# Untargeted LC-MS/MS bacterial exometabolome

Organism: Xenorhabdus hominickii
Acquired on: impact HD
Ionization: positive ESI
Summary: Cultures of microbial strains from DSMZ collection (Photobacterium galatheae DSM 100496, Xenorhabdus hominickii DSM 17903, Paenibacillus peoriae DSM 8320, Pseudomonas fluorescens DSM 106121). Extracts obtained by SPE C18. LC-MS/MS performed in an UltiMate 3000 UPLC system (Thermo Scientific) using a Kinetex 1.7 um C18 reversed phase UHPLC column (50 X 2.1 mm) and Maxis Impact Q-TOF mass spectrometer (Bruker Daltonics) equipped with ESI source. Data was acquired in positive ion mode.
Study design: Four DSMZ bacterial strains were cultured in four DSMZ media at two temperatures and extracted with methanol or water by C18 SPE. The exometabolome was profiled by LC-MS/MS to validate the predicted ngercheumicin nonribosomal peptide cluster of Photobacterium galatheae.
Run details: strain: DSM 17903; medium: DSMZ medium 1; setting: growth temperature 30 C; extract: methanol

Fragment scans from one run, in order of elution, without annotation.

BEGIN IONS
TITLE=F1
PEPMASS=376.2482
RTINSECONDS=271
125.033 4
150.029 4
208.116 4
209.100 33
218.104 12
219.109 4
275.155 11
292.186 37
292.967 10
293.169 19
302.169 34
303.173 7
343.206 4
369.141 3
376.247 100
END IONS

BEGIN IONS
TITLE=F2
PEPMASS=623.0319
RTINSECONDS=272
289.925 5
331.939 11
351.946 7
353.943 4
393.960 15
413.966 11
415.962 13
455.979 17
475.988 21
477.984 32
478.980 5
540.003 84
541.006 9
558.015 30
559.018 4
623.031 100
END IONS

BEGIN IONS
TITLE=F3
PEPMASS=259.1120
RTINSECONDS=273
98.930 37
101.014 5
101.907 6
110.938 5
111.038 4
116.945 29
119.921 7
123.077 6
128.948 7
134.959 30
152.972 6
155.944 5
158.980 4
164.973 6
175.081 4
176.977 9
179.933 5
180.950 5
185.066 4
194.967 6
194.990 5
197.071 4
197.947 7
208.092 17
210.092 4
215.960 9
217.097 55
218.098 6
224.130 4
226.106 8
229.038 6
230.108 5
236.089 4
239.115 8
246.117 14
259.112 100
END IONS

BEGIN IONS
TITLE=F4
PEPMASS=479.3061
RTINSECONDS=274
79.005 3
93.023 7
95.040 6
102.010 9
105.029 4
107.042 8
109.057 4
111.039 3
119.046 3
121.060 23
131.048 4
133.063 5
135.079 24
136.083 4
137.059 4
145.065 4
147.082 11
149.096 7
159.086 3
161.098 6
165.094 5
177.100 4
181.090 6
195.108 4
241.172 7
259.185 12
260.188 5
277.197 100
278.199 18
295.207 4
332.245 3
350.255 6
360.240 10
361.243 3
378.253 31
379.258 6
END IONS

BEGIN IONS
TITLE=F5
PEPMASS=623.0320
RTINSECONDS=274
289.924 6
291.920 4
331.937 9
351.944 6
393.961 16
395.953 4
413.966 9
415.965 11
455.981 13
457.974 5
475.987 16
477.983 29
478.979 4
540.002 79
541.006 8
558.014 28
623.032 100
END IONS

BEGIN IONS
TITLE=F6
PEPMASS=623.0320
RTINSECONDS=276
289.925 5
331.939 8
351.947 6
353.942 4
393.959 13
395.953 4
413.966 10
415.963 10
455.981 12
457.975 4
475.986 19
477.983 29
540.002 78
541.005 10
558.014 28
623.032 100
END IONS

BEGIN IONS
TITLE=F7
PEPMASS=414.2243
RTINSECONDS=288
95.042 5
112.045 9
115.045 6
116.027 18
119.045 9
120.042 5
128.915 4
130.058 10
135.079 6
136.012 5
158.058 49
159.063 5
175.088 25
183.069 5
329.160 6
330.175 5
352.268 23
353.273 11
371.153 5
373.213 5
394.300 6
396.218 27
411.322 62
412.331 31
414.226 100
END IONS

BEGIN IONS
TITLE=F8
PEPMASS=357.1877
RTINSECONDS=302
98.927 5
104.949 9
104.990 11
107.040 5
109.057 6
163.043 8
292.963 9
317.192 5
357.189 100
END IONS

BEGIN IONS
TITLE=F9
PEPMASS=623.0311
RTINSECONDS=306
269.918 5
289.923 5
290.913 4
291.920 4
331.937 8
351.948 7
353.942 5
393.961 16
413.968 15
415.962 14
455.978 15
457.977 7
475.987 18
477.983 31
540.003 93
541.005 11
558.014 31
623.032 100
END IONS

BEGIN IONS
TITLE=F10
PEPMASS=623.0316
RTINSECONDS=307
289.925 5
291.919 4
331.940 8
333.934 4
351.946 6
353.941 4
393.958 14
413.967 10
415.964 12
455.981 11
475.986 16
477.984 28
540.002 82
541.005 8
558.013 28
559.016 5
623.031 100
END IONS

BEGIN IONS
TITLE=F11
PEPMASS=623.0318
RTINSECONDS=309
287.928 5
289.927 4
291.922 4
331.939 8
351.947 6
353.943 7
391.962 4
393.959 19
395.954 4
413.968 13
415.964 11
455.978 17
457.980 6
475.989 20
477.983 32
478.983 4
540.003 94
541.006 10
558.013 29
623.032 100
END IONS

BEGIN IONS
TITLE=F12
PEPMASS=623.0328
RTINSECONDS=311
287.930 4
289.923 7
291.922 5
311.931 4
331.938 10
333.936 5
351.947 7
353.942 5
393.960 19
395.956 4
413.967 14
415.962 15
455.980 21
457.975 6
475.986 22
477.983 41
478.976 4
540.003 99
541.005 13
558.013 37
559.018 5
602.025 4
623.032 100
END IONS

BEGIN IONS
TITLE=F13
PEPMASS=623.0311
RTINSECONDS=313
289.924 4
329.942 4
331.941 7
351.948 8
353.942 4
393.960 15
413.967 7
415.962 10
455.980 15
457.982 4
475.988 17
477.983 34
540.003 83
541.005 10
558.014 25
559.018 6
623.032 100
END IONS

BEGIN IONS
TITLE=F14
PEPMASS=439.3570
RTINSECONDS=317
99.032 3
112.046 9
114.060 6
115.042 3
116.029 18
117.034 3
128.913 2
130.058 6
141.028 2
158.058 42
159.060 7
165.133 2
175.088 27
176.090 4
265.228 3
336.314 3
379.315 3
380.304 26
381.309 7
422.328 16
423.333 4
424.334 3
439.356 100
END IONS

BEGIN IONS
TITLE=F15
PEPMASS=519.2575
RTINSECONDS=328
104.945 1
128.916 2
132.949 2
186.965 1
187.966 1
235.108 1
253.120 1
268.977 1
307.092 1
349.144 1
363.158 1
517.365 14
519.257 100
END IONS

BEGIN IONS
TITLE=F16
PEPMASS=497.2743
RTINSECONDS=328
104.948 7
119.043 4
123.040 7
128.912 7
177.061 5
186.966 5
365.181 5
385.148 4
441.209 28
442.207 11
497.275 100
END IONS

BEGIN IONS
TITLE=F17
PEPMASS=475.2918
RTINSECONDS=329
104.949 4
123.039 2
137.059 2
174.982 2
228.959 2
251.025 63
252.029 7
269.034 3
307.093 100
308.096 12
309.099 3
325.104 2
363.160 59
364.165 13
365.171 3
419.224 3
419.258 2
473.342 29
END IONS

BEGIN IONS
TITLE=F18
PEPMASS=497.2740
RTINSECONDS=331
104.949 9
123.002 4
128.914 4
186.967 3
295.064 3
441.210 22
442.217 12
497.275 100
END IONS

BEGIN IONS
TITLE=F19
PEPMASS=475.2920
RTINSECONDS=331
147.081 3
148.989 3
160.988 3
174.987 3
184.859 3
195.067 2
223.034 3
228.959 2
251.025 99
252.029 9
253.033 3
307.093 100
308.096 14
309.099 3
325.104 4
363.160 96
364.164 20
393.294 2
419.235 5
473.342 18
END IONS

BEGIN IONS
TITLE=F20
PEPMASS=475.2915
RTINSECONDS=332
91.007 1
104.949 2
122.063 1
147.081 2
174.986 3
186.969 1
251.025 91
252.027 13
253.034 1
269.037 4
307.093 100
308.097 16
309.109 2
325.102 2
363.159 92
364.163 17
365.162 2
419.227 7
420.230 2
473.259 1
473.337 8
END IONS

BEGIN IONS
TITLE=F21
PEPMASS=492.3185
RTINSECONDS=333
104.950 2
128.915 2
145.059 2
147.080 3
162.017 2
176.036 2
186.963 4
244.925 3
251.024 23
252.026 5
307.093 58
308.099 10
325.105 4
363.161 100
364.163 25
365.169 4
381.168 2
419.225 21
420.230 8
441.205 13
475.292 4
END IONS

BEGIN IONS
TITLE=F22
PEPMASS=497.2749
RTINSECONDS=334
104.948 2
186.965 1
235.024 1
252.027 1
268.977 1
309.097 1
364.163 1
365.165 1
385.139 1
441.209 28
442.215 8
443.215 1
497.275 100
END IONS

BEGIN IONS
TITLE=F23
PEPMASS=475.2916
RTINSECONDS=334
128.916 1
147.080 2
148.088 1
174.987 1
251.025 87
252.028 12
253.029 2
269.038 2
307.092 100
308.096 15
309.097 1
325.104 2
363.159 90
364.163 22
365.166 2
381.168 1
419.225 8
420.231 1
473.339 5
END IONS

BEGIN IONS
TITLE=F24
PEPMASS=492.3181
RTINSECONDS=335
104.948 6
163.003 2
186.966 2
246.931 2
251.025 33
252.031 9
307.094 66
308.099 13
309.096 2
325.102 3
363.160 100
364.165 16
381.174 3
419.227 22
420.231 7
441.210 11
476.301 3
END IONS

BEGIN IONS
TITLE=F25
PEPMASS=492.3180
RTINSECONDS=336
104.949 5
174.983 5
176.036 4
186.964 4
251.024 38
252.032 5
268.980 4
307.092 68
308.094 7
363.160 100
364.165 29
385.142 4
419.226 23
441.207 9
475.285 9
END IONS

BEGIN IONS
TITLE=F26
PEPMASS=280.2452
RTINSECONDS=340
79.004 48
81.022 43
95.043 53
109.063 65
117.030 100
134.063 46
191.059 53
218.077 56
END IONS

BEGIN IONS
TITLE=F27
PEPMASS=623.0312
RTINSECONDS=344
228.961 6
289.926 6
331.938 5
351.946 4
393.959 17
413.966 11
415.963 8
455.980 13
457.976 4
475.987 15
477.983 26
540.002 76
541.004 9
558.014 24
623.033 100
END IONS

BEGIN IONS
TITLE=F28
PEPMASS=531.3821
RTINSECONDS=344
128.913 9
146.967 4
162.018 8
186.972 7
206.907 4
228.959 11
251.025 6
307.094 9
315.141 4
363.160 7
365.126 5
419.224 4
458.390 4
531.382 100
END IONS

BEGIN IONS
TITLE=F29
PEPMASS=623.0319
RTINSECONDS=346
228.960 5
289.925 5
331.938 8
351.947 5
353.941 4
393.960 21
413.967 10
415.963 10
455.980 13
457.979 4
475.987 17
477.982 30
540.003 79
541.009 9
558.015 26
623.032 100
END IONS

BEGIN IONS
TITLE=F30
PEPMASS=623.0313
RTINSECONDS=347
289.926 6
329.943 4
331.937 8
351.948 6
373.950 4
393.964 15
395.962 5
413.970 12
415.964 13
455.982 14
457.978 4
475.987 17
477.980 30
540.003 82
541.003 11
558.015 35
623.031 100
END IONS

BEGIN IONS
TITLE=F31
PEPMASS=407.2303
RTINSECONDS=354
104.947 18
123.001 9
175.005 5
186.964 11
268.979 5
405.253 5
405.283 5
407.232 100
END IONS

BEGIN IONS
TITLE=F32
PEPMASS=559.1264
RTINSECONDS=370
118.929 5
175.002 6
176.036 6
184.860 13
186.966 8
223.039 7
224.038 7
225.031 6
226.029 5
227.018 5
228.964 15
229.961 6
242.827 5
266.874 12
286.991 5
299.041 6
301.042 5
301.070 5
301.194 26
302.198 5
355.058 14
356.060 7
357.054 17
474.296 14
519.256 6
557.422 8
559.129 100
END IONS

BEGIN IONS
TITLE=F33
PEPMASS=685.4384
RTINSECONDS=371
123.003 8
162.015 5
184.861 13
228.960 5
267.100 8
337.093 10
346.776 6
440.299 4
519.262 28
520.256 14
549.483 4
685.437 100
END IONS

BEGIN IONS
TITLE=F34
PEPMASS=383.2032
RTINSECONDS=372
104.948 16
162.015 6
184.859 14
237.083 4
301.152 4
301.195 100
302.196 16
323.158 5
381.150 4
END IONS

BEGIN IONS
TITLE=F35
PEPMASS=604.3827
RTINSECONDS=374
175.001 1
184.860 1
186.967 1
228.964 1
235.110 1
301.195 4
327.212 5
440.309 1
474.241 1
519.256 10
520.258 5
521.269 1
523.316 1
546.292 1
547.321 1
548.317 6
549.315 2
601.451 1
602.366 14
602.448 1
604.382 100
END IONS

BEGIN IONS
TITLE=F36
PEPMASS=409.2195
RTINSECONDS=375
80.899 3
104.948 8
123.002 3
153.020 2
175.002 2
184.859 16
185.857 3
186.968 3
193.058 3
209.058 2
223.073 3
238.090 3
327.214 100
328.217 25
329.217 2
407.232 2
END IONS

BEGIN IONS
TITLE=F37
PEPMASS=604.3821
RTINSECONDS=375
184.858 1
223.083 1
301.196 4
327.211 6
328.217 1
346.782 1
472.224 1
474.241 1
519.258 10
520.263 4
543.362 1
546.308 2
547.305 1
548.316 7
549.317 1
601.409 1
602.367 24
602.447 1
604.383 100
END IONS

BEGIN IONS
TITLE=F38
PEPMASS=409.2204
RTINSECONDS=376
104.948 14
107.922 3
128.914 4
133.062 3
184.858 14
209.055 3
233.092 4
251.107 3
277.120 4
327.213 100
328.215 24
349.145 4
349.183 3
407.177 2
END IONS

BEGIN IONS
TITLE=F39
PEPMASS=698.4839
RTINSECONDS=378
123.003 3
184.860 4
186.969 2
228.958 4
244.210 2
268.977 2
282.263 2
310.292 2
346.773 2
465.210 2
504.439 2
506.455 2
508.468 15
509.472 2
522.446 40
523.447 19
524.458 2
526.475 5
535.333 4
616.380 2
698.484 100
END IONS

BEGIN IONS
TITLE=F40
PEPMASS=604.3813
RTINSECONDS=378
107.919 3
137.020 2
176.037 2
184.861 7
228.960 2
266.881 2
301.197 5
327.212 8
328.211 2
344.776 2
346.774 6
381.290 2
432.353 2
492.253 2
519.258 39
520.264 21
521.252 3
546.289 3
548.316 5
601.447 2
602.313 2
602.367 29
604.381 100
END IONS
